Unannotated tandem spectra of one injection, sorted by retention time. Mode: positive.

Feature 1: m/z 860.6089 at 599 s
strong (>30%): 184.073
medium (5-30%): 856.717 519.498 518.487 264.266 262.253 185.077
weak (<5%): 860.615 858.738 857.735 843.606 842.601 801.548 744.610 387.287 263.255 186.076 104.105

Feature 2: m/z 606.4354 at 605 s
strong (>30%): 322.165
medium (5-30%): 606.432 546.415 435.299 434.290 323.168 304.153 276.156
weak (<5%): 547.421 436.295 388.281 305.162 280.146 277.161 264.132 258.150 235.127 192.065

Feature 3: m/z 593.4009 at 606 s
strong (>30%): 593.399
medium (5-30%): 591.392 533.373 531.354 513.481 482.286 481.278 479.260 454.148 421.251 354.201 310.310 213.074 185.083 184.070 167.069 121.063 104.104

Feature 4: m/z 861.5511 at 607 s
strong (>30%): 581.238 527.300 471.236 415.173 184.072
medium (5-30%): 861.555 858.732 731.413 693.365 637.301 619.297 584.348 582.238 563.229 529.315 528.298 472.254 416.177

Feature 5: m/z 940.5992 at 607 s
strong (>30%): 940.597
medium (5-30%): 752.438 529.318 472.255 416.183 415.181 219.178 184.073
weak (<5%): 751.455 694.377 677.360 655.730 584.272 583.247 528.305 417.186 405.239 115.072

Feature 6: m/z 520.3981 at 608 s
strong (>30%): 520.398 250.142
medium (5-30%): 408.274 296.150 279.134 278.137 251.144 232.137 209.115 208.136 191.104 190.127 184.074 149.094
weak (<5%): 233.140 214.116 163.108 120.079

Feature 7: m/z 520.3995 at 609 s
strong (>30%): 520.399 250.142
medium (5-30%): 408.276 296.152 278.138 251.147 237.111 236.132 232.134 209.118 208.132 191.106 190.121 181.120 149.094
weak (<5%): 297.156 233.132 163.110

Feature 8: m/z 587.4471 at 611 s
strong (>30%): 177.087
medium (5-30%): 479.253 441.324 367.139 338.252 337.235 335.215 309.203 281.171 221.113 213.074 212.063 211.057 194.120 193.119 193.043 183.063 165.051

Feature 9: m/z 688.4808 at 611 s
strong (>30%): 688.475 184.072
medium (5-30%): 686.462 685.723 685.452 549.482 514.459 309.202 309.151 308.149 285.249 271.115 267.126 264.142 251.093 234.148 195.060 185.079

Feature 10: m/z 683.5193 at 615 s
strong (>30%): 308.148
medium (5-30%): 608.392 365.213 364.219 324.138 309.156 291.143 290.141 288.130 284.169 280.154 265.249 263.150 262.145 262.124 234.149 190.160 185.082

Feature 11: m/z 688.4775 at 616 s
strong (>30%): 688.477 251.088 184.071
medium (5-30%): 686.473 628.629 628.459 577.353 576.345 549.500 516.328 308.149 263.145 262.150 252.096 242.139 218.155 210.072 189.090

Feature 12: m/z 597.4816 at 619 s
strong (>30%): 264.121 192.134
medium (5-30%): 338.191 282.274 282.133 281.137 265.125 263.116 262.107 254.143 238.103 236.130 234.110 220.097 190.122 184.068 163.111 156.062

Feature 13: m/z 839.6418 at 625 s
strong (>30%): 184.072
medium (5-30%): 837.691 837.623 835.601 781.533 695.643 654.564 653.543 609.322 504.342 364.301 337.273 185.075 166.093 136.116 133.087
weak (<5%): 785.543 142.085

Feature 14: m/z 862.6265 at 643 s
strong (>30%): 844.625 521.513 520.508 264.267 184.073
medium (5-30%): 845.615 801.541 690.471 605.539 538.516 522.528 505.506 502.512 389.302 274.115 265.271 207.998 184.102

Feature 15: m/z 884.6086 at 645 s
strong (>30%): 884.612 184.073
medium (5-30%): 882.736 880.725 852.675 818.627 818.585 543.572 344.185 341.298 283.019 245.229 186.085 185.075 164.008

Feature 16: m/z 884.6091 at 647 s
strong (>30%): 884.605 184.073
medium (5-30%): 185.074
weak (<5%): 882.734 881.707 826.617 818.618 627.534 395.311 357.145 348.010 187.080 86.115

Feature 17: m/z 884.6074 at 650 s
strong (>30%): 884.609 184.071
weak (<5%): 882.745 882.708 881.719 628.538 606.572 575.508 424.156 399.112 384.193 382.141 259.217 173.109 104.104 86.095

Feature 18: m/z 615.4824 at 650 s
strong (>30%): 337.231 193.120 177.088
medium (5-30%): 498.417 469.348 325.234 321.343 309.200 284.288 266.184 255.239 250.182 249.140 195.074 178.091 177.117 133.081
weak (<5%): 470.399

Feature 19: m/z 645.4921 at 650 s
strong (>30%): 193.119 177.087
medium (5-30%): 469.347 381.254 338.237 337.230 322.163 310.196 309.203 287.151 286.147 265.176 264.268 262.249 245.221 207.133 178.133 141.126

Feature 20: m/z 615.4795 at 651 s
strong (>30%): 337.232 309.202 193.117 177.087
medium (5-30%): 497.384 469.347 381.265 338.238 270.140 249.169 194.118 178.091
weak (<5%): 613.346 498.386 470.358 255.230 225.077 179.099

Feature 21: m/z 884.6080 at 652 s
strong (>30%): 884.609 184.073
weak (<5%): 882.722 882.060 881.716 744.515 606.473 530.509 500.373 338.168 337.161 301.139 283.017 251.120

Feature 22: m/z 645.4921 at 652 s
strong (>30%): 309.202 264.271 177.088
medium (5-30%): 518.352 470.354 469.346 406.225 378.219 337.235 327.222 310.203 286.151 265.269 265.179 226.123 193.120 179.113 111.076

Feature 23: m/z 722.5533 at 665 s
strong (>30%): 722.553 184.072
medium (5-30%): 720.583 361.275
weak (<5%): 439.213 364.263 337.268 279.264 185.074 164.010 124.998 86.094

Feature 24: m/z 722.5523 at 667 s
strong (>30%): 722.552 184.072
medium (5-30%): 720.594 185.074
weak (<5%): 681.477 679.463 540.482 361.274 164.006

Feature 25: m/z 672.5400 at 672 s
strong (>30%): 184.072
medium (5-30%): 629.521 614.476 613.333 554.564 483.190 329.158 311.289 311.254 306.288 281.139 245.188 242.092 213.073 207.095 184.097 177.057

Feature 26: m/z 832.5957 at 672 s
strong (>30%): 830.576 184.072
medium (5-30%): 832.588 185.079
weak (<5%): 830.685 777.581 776.592 775.522 649.495 472.353 355.074 348.301 311.119 299.055 239.092 203.179 175.146 104.107

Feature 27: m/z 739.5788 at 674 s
strong (>30%): 184.072
medium (5-30%): 737.471 736.574 683.504 308.151 186.075 185.078 146.980
weak (<5%): 735.570 684.509 681.484 601.517 557.477 537.523 290.137 251.085 244.138 234.146

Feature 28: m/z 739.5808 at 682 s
strong (>30%): 308.147 185.077 184.072
medium (5-30%): 737.590 683.497 681.481 537.526 361.270 326.161 307.130 306.135 251.089 244.132 186.076
weak (<5%): 736.576 438.278 262.141 235.142

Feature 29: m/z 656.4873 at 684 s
strong (>30%): 656.485 544.362 282.132 264.124
medium (5-30%): 547.383 546.372 545.359 434.244 433.240 432.230 283.141 282.244 239.090 238.147 236.123 227.090 218.119 81.070

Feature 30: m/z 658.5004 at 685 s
strong (>30%): 658.502 656.483
medium (5-30%): 547.384 546.376 544.360 265.125 227.092 225.078
weak (<5%): 545.378 435.257 434.247 433.233 432.285 432.238 309.206 283.258 240.236 197.073

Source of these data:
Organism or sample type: Homo sapiens
MS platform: maXis
This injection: material: sputum; extract: ethyl acetate and methanol; clinical group: cystic fibrosis; method: Bruker maXis Impact II, C18 reversed-phase LC-MS/MS
Data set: Longitudinal CF Sputum Samples
Keywords: Cystic Fibrosis
Repository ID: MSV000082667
